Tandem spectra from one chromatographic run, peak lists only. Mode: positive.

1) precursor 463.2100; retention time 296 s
126.0221 16
389.1555 10
393.1506 5
405.1511 4
407.1683 39
409.1838 100
410.1878 17
425.1767 4
427.1945 82
428.1982 9
445.2068 30
463.2164 12

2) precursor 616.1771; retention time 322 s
86.0966 4
498.1510 14
557.1639 50
558.1680 8
616.1777 100

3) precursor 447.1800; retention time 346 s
60.9262 5
89.1137 5
113.0138 5
113.9064 6
154.9418 12
158.9535 6
170.1352 6
171.8407 6
172.9527 40
190.9631 7
210.9693 22
228.9784 27
311.1887 12
331.8388 6
447.1838 100

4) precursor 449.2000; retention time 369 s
136.9310 15
154.9418 42
172.9526 87
190.9626 23
210.9682 41
228.9790 55
246.9894 4
331.2170 4
375.1609 4
393.1706 11
431.1891 10
449.1985 100

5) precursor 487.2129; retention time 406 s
63.0638 6
90.0844 7
96.9635 6
146.9825 14
154.9429 6
168.9577 39
172.9524 7
186.9682 100
204.9789 35
224.9840 26
242.9952 12
301.0734 7
319.1943 48
337.2075 49
473.1971 47
481.2308 8

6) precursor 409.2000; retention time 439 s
91.0543 4
113.0002 6
169.0264 8
331.1356 8
333.1512 23
335.1671 100
336.1695 12
409.2029 5

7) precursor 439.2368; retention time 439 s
319.1944 100
320.1972 10
337.2052 97
338.2086 8
393.2307 9

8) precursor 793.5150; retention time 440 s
319.1945 85
337.2053 100
338.2090 8
393.2312 39
439.2380 7

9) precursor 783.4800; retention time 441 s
72.9122 6
84.1171 5
86.0968 10
221.7823 6
319.1944 100
320.1996 7
337.2049 87
393.2333 50
617.2374 7

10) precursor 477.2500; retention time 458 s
146.9743 19
164.9849 100
202.9997 6
221.0109 18
283.0268 5
309.1499 6
311.1666 9
313.2735 6
329.1774 45
330.1827 4
347.1892 18
385.2025 7
403.2153 74

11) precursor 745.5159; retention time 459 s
184.0736 20
295.1969 11
313.2052 100
314.2100 7
331.2158 52
369.2323 11
387.2448 9
407.4773 5
415.2357 54
416.2422 8
502.3462 6

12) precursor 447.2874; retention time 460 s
90.9768 10
98.9843 33
134.9819 4
155.0107 91
183.0421 100
186.9681 29
204.9785 9
313.2744 8

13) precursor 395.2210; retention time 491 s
116.9721 42
116.9847 31
131.0004 21
140.0005 5
143.0005 15
145.0160 26
153.0211 5
155.0367 5
157.0157 22
158.9952 37
159.0316 4
167.0374 9
169.0523 6
170.9947 20
171.0318 6
173.0108 67
174.9903 75
177.0059 54
181.0523 17
185.0109 25
185.0469 5
187.0271 22
189.0058 100
191.0221 19
195.0679 12
199.0262 21
203.0213 27
209.0839 18
213.0421 6
217.0377 10
313.1666 38
331.1780 91
332.1811 4
349.1895 48
367.1997 5

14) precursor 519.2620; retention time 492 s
79.4173 4
103.6585 5
104.1071 16
118.7460 5
519.2609 100

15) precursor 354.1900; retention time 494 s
79.0212 9
93.0367 11
95.0160 18
116.9722 41
116.9846 37
117.0731 9
131.0002 29
131.0890 8
140.0005 5
143.0004 24
145.0157 28
153.0215 10
155.0365 8
157.0162 19
158.9953 35
159.0313 5
167.0373 14
170.9953 20
171.0322 5
173.0110 54
174.9902 100
177.0060 55
181.0526 17
185.0108 27
187.0265 22
189.0059 97
191.0215 16
195.0675 16
199.0268 18
203.0220 24
209.0839 17
213.0426 4
217.0372 8
313.1668 13
331.1779 30
349.1892 21

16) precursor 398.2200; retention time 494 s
113.9638 8
118.9675 49
118.9799 28
132.9962 29
144.9957 10
147.0115 27
155.0166 16
157.0324 7
159.0116 18
160.9904 40
169.0328 8
172.9905 28
175.0062 66
176.9857 100
177.9888 7
178.9846 13
179.0013 50
180.0032 8
183.0481 18
184.0735 21
187.0064 19
189.0224 20
191.0013 94
192.0039 6
193.0168 17
197.0634 9
201.0224 18
205.0175 31
211.0797 16
264.2695 9
315.1616 37
316.1654 8
333.1737 89
334.1769 36
351.1859 45
352.1880 24

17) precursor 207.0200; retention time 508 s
115.9642 100
116.9722 5
133.9747 35
165.1141 4
165.9911 6
184.0016 12

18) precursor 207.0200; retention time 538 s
115.9642 100
116.9724 6
133.9748 33
165.1138 5
165.9913 5
184.0018 10

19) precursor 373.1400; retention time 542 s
196.9745 50
214.9852 32
219.9908 100
220.9939 4
238.0013 36
332.1172 11

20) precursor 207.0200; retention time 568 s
115.9642 100
116.9725 5
133.9748 35
156.9911 5
165.1135 5
165.9913 6
184.0015 11

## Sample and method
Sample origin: Mus musculus
MS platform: Q Exactive
Study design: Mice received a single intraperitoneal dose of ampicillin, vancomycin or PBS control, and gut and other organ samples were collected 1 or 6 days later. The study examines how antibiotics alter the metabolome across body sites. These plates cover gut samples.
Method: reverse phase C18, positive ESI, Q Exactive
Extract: methanol-water (1:1)
Title: ABX 3D Mouse Plates 1-16
